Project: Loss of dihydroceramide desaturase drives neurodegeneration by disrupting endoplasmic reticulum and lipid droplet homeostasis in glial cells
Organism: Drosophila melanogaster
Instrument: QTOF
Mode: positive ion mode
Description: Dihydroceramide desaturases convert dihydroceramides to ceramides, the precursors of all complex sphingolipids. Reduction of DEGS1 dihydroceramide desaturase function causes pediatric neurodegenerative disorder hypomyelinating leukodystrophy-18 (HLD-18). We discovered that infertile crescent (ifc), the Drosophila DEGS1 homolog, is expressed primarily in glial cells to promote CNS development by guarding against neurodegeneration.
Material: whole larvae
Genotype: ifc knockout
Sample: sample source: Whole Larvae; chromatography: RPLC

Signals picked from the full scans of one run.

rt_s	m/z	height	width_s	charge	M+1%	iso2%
1569	420.320	1.9e3	25	-	-	-
1569	681.490	1.4e3	82	-	-	-
1569	712.691	1.3e3	25	-	-	-
1575	432.286	1.9e3	80	-	-	-
1580	90.976	1.5e3	35	-	-	-
1580	93.037	1.4e3	12	-	-	-
1582	162.113	1.4e3	28	-	-	-
1583	201.103	1.5e3	54	-	-	-
1586	138.128	1.5e3	30	-	-	-
1588	344.232	1.3e3	27	-	-	-
1588	96.068	1.4e3	31	-	-	-
1591	123.088	2.4e3	70	-	-	-
1591	85.910	1.7e3	107	-	-	-
1593	74.096	1.6e3	16	-	-	-
1593	275.278	1.3e3	8	-	-	-
1599	94.040	1.4e3	4	-	-	-
1599	395.257	1.3e3	10	-	-	-
1600	432.288	1.5e3	4	-	-	-
1602	158.964	1.4e3	5	-	-	-
1606	283.174	1.3e3	13	-	-	-
1610	154.141	1.4e3	6	-	-	-
1616	96.922	1.3e3	5	-	-	-
